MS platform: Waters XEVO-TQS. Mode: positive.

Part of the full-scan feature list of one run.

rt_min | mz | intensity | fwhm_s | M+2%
1.82 | 168.139 | 5.3e6 | 7 | -
1.82 | 144.124 | 5.3e6 | 17 | -
1.82 | 207.203 | 5.3e6 | 6 | -
1.82 | 167.755 | 5.3e6 | 7 | -
1.82 | 199.134 | 5.1e6 | 17 | -
1.82 | 205.345 | 5.1e6 | 6 | -
1.82 | 207.138 | 5.0e6 | 9 | -
1.82 | 141.435 | 4.7e6 | 7 | -
1.82 | 144.188 | 4.7e6 | 12 | -
1.82 | 143.676 | 4.6e6 | 15 | -
1.82 | 184.981 | 4.5e6 | 14 | -
1.82 | 164.361 | 4.5e6 | 8 | -
1.82 | 123.567 | 4.4e6 | 22 | -
1.82 | 167.499 | 4.4e6 | 6 | -
1.82 | 166.859 | 4.3e6 | 5 | -
1.82 | 199.198 | 4.2e6 | 57 | -
1.82 | 207.267 | 4.2e6 | 6 | -
1.82 | 184.533 | 4.2e6 | 9 | -
1.82 | 143.484 | 3.9e6 | 9 | -
1.82 | 97.630 | 3.8e6 | 27 | -
1.82 | 144.252 | 3.8e6 | 23 | -
1.82 | 123.631 | 3.6e6 | 89 | -
1.82 | 162.824 | 3.5e6 | 7 | -
1.82 | 155.908 | 3.5e6 | 20 | -
1.82 | 218.985 | 3.5e6 | 23 | -
1.82 | 104.162 | 3.4e6 | 7 | -
1.82 | 141.050 | 3.4e6 | 150 | -
1.82 | 198.686 | 3.4e6 | 17 | -
1.82 | 142.459 | 3.0e6 | 25 | -
1.82 | 99.999 | 2.6e6 | 16 | -
1.84 | 121.966 | 7.9e6 | 8 | -
1.84 | 142.139 | 7.6e6 | 13 | -
1.84 | 166.154 | 7.6e6 | 5 | -
1.84 | 118.124 | 7.4e6 | 12 | -
1.84 | 142.203 | 7.3e6 | 11 | -
1.84 | 165.770 | 7.2e6 | 7 | -
1.84 | 144.573 | 7.1e6 | 6 | -
1.84 | 184.021 | 7.0e6 | 14 | -
1.84 | 185.174 | 6.9e6 | 11 | -
1.84 | 118.188 | 6.9e6 | 17 | -
1.84 | 165.450 | 6.6e6 | 9 | -
1.84 | 185.046 | 6.6e6 | 8 | -
1.84 | 159.046 | 6.6e6 | 24 | -
1.84 | 121.710 | 6.5e6 | 7 | -
1.84 | 167.563 | 6.5e6 | 3 | -
1.84 | 184.917 | 6.4e6 | 6 | -
1.84 | 185.110 | 6.2e6 | 7 | -
1.84 | 204.577 | 6.2e6 | 4 | -
1.84 | 184.789 | 6.2e6 | 7 | -
1.84 | 183.188 | 6.1e6 | 9 | -
1.84 | 121.902 | 6.1e6 | 9 | -
1.84 | 167.883 | 6.1e6 | 5 | -
1.84 | 206.690 | 6.0e6 | 4 | -
1.84 | 207.074 | 6.0e6 | 5 | -
1.84 | 167.819 | 6.0e6 | 6 | -
1.84 | 182.676 | 5.9e6 | 7 | -
1.84 | 206.882 | 5.7e6 | 8 | -
1.84 | 183.509 | 5.6e6 | 14 | -
1.84 | 168.011 | 5.6e6 | 5 | -
1.84 | 167.947 | 5.6e6 | 5 | -
1.84 | 182.612 | 5.5e6 | 8 | -
1.84 | 144.509 | 5.4e6 | 10 | -
1.84 | 184.853 | 5.3e6 | 10 | -
1.84 | 182.932 | 5.2e6 | 6 | -
1.84 | 143.548 | 5.2e6 | 12 | -
1.84 | 182.804 | 5.0e6 | 10 | -
1.84 | 121.582 | 4.6e6 | 17 | -
1.84 | 145.341 | 4.6e6 | 11 | -
1.84 | 180.435 | 4.5e6 | 12 | -
1.84 | 185.238 | 4.5e6 | 9 | -
1.84 | 206.754 | 4.5e6 | 8 | -
1.84 | 184.469 | 4.5e6 | 12 | -
1.84 | 118.380 | 4.4e6 | 26 | -
1.84 | 146.622 | 4.4e6 | 9 | -
1.84 | 156.036 | 4.4e6 | 18 | -
1.84 | 116.458 | 4.3e6 | 21 | -
1.84 | 122.350 | 4.3e6 | 34 | -
1.84 | 144.445 | 4.3e6 | 11 | -
1.84 | 159.366 | 4.3e6 | 18 | -
1.84 | 144.060 | 4.2e6 | 13 | -
1.84 | 183.316 | 4.2e6 | 7 | -
1.84 | 140.922 | 4.2e6 | 61 | -
1.84 | 156.932 | 4.1e6 | 21 | -
1.84 | 146.750 | 4.1e6 | 9 | -
1.84 | 146.814 | 4.0e6 | 9 | -
1.84 | 168.075 | 4.0e6 | 5 | -
1.84 | 143.612 | 4.0e6 | 17 | -
1.84 | 184.405 | 4.0e6 | 12 | -
1.84 | 199.262 | 3.9e6 | 40 | -
1.84 | 198.814 | 3.8e6 | 27 | -
1.84 | 184.661 | 3.8e6 | 7 | -
1.84 | 121.070 | 3.7e6 | 14 | -
1.84 | 184.597 | 3.7e6 | 12 | -
1.84 | 144.381 | 3.6e6 | 6 | -
1.84 | 183.381 | 3.5e6 | 7 | -
1.84 | 208.867 | 3.4e6 | 5 | -
1.84 | 199.006 | 3.4e6 | 91 | -
1.84 | 99.935 | 3.3e6 | 17 | -
1.84 | 163.016 | 3.3e6 | 8 | -
1.84 | 199.454 | 3.2e6 | 17 | -
1.84 | 157.253 | 3.2e6 | 14 | -
1.84 | 143.420 | 3.2e6 | 9 | -
1.84 | 200.415 | 3.1e6 | 29 | -
1.84 | 182.164 | 3.1e6 | 6 | -
1.84 | 157.125 | 3.1e6 | 7 | -
1.84 | 60.548 | 3.0e6 | 11 | -
1.84 | 183.445 | 3.0e6 | 14 | -
1.84 | 156.804 | 2.8e6 | 19 | -
1.84 | 219.177 | 2.7e6 | 13 | -
1.85 | 146.878 | 5.8e6 | 9 | -
1.85 | 143.932 | 4.8e6 | 19 | -
1.85 | 143.228 | 4.7e6 | 18 | -
1.85 | 146.942 | 4.5e6 | 13 | -
1.85 | 146.686 | 4.4e6 | 12 | -
1.85 | 147.070 | 4.2e6 | 10 | -
1.85 | 147.198 | 4.0e6 | 10 | -
1.85 | 124.272 | 4.0e6 | 77 | -
1.85 | 146.558 | 3.9e6 | 12 | -
1.85 | 156.100 | 3.8e6 | 17 | -
1.85 | 155.780 | 3.3e6 | 13 | -
1.85 | 99.359 | 3.0e6 | 23 | -
1.85 | 161.863 | 2.9e6 | 7 | -
1.85 | 87.831 | 2.9e6 | 55 | -
1.85 | 162.952 | 2.6e6 | 9 | -
1.87 | 60.676 | 4.3e6 | 152 | -
1.87 | 87.767 | 3.0e6 | 28 | -
1.87 | 56.065 | 3.0e6 | 17 | -
1.89 | 61.188 | 5.0e6 | 43 | -
1.89 | 61.317 | 2.6e6 | 13 | -
1.90 | 143.036 | 3.9e6 | 11 | -
1.90 | 143.356 | 3.5e6 | 13 | -
1.90 | 88.215 | 3.5e6 | 44 | -
1.92 | 123.695 | 4.5e6 | 31 | -
1.92 | 161.479 | 3.0e6 | 27 | -
1.92 | 98.334 | 3.0e6 | 14 | -
1.92 | 156.740 | 2.8e6 | 9 | -
1.92 | 177.425 | 2.6e6 | 5 | -
1.92 | 131.893 | 2.4e6 | 7 | -
1.92 | 161.543 | 2.4e6 | 6 | -
1.94 | 148.991 | 7.7e6 | 8 | -
1.94 | 148.479 | 4.2e6 | 15 | -
1.94 | 70.091 | 3.0e6 | 8 | -
1.94 | 141.114 | 2.8e6 | 40 | -
1.94 | 112.808 | 2.3e6 | 12 | -
1.96 | 148.927 | 7.7e6 | 11 | -
1.96 | 149.248 | 7.6e6 | 10 | -
1.96 | 149.120 | 7.3e6 | 10 | -
1.96 | 148.607 | 7.0e6 | 9 | -
1.96 | 148.543 | 6.3e6 | 13 | -
1.96 | 148.735 | 6.3e6 | 12 | -
1.96 | 148.863 | 6.1e6 | 10 | -
1.96 | 148.799 | 5.9e6 | 16 | -
1.96 | 149.312 | 5.3e6 | 11 | -
1.96 | 149.376 | 4.1e6 | 11 | -
1.96 | 116.202 | 3.5e6 | 14 | -
1.96 | 85.205 | 3.2e6 | 53 | -
1.96 | 127.666 | 3.0e6 | 18 | -
1.96 | 279.434 | 2.8e6 | 25 | -
1.96 | 149.440 | 2.2e6 | 8 | -
1.97 | 142.972 | 5.1e6 | 12 | -
1.97 | 56.001 | 3.9e6 | 54 | -
1.97 | 132.085 | 3.3e6 | 18 | -
1.97 | 115.626 | 3.0e6 | 17 | -
1.99 | 142.715 | 3.9e6 | 127 | -
1.99 | 218.921 | 3.1e6 | 9 | -
1.99 | 55.937 | 3.1e6 | 16 | -
1.99 | 132.341 | 2.4e6 | 11 | -
2.01 | 143.164 | 3.4e6 | 49 | -
2.01 | 87.959 | 3.1e6 | 123 | -
2.01 | 112.744 | 2.9e6 | 11 | -
2.01 | 100.064 | 2.8e6 | 9 | -
2.01 | 278.602 | 2.6e6 | 14 | -
2.01 | 218.793 | 2.6e6 | 17 | -
2.01 | 113.000 | 2.6e6 | 13 | -
2.01 | 121.070 | 2.5e6 | 13 | -
2.01 | 113.128 | 2.4e6 | 7 | -
2.01 | 162.760 | 2.3e6 | 9 | -
2.02 | 160.519 | 3.3e6 | 10 | -
2.02 | 140.538 | 3.0e6 | 32 | -
2.02 | 161.735 | 2.6e6 | 13 | -
2.02 | 121.262 | 2.6e6 | 7 | -
2.02 | 147.262 | 2.5e6 | 7 | -
2.02 | 170.957 | 2.5e6 | 14 | -
2.02 | 131.764 | 2.2e6 | 8 | -
2.04 | 120.813 | 3.6e6 | 7 | -
2.04 | 115.690 | 3.1e6 | 33 | -
2.04 | 127.602 | 2.7e6 | 20 | -
2.04 | 84.821 | 2.3e6 | 13 | -
2.04 | 138.745 | 2.2e6 | 18 | -
2.04 | 170.893 | 1.8e6 | 8 | -
2.06 | 133.814 | 2.9e6 | 9 | -
2.06 | 121.005 | 2.7e6 | 11 | -
2.06 | 112.936 | 2.5e6 | 9 | -
2.06 | 88.344 | 2.4e6 | 9 | -
2.06 | 101.921 | 1.9e6 | 12 | -
2.07 | 99.999 | 2.2e6 | 11 | -
2.07 | 131.636 | 2.0e6 | 13 | -
2.09 | 177.425 | 4.3e6 | 27 | -
2.09 | 218.857 | 3.7e6 | 5 | -
2.09 | 182.932 | 3.1e6 | 20 | -
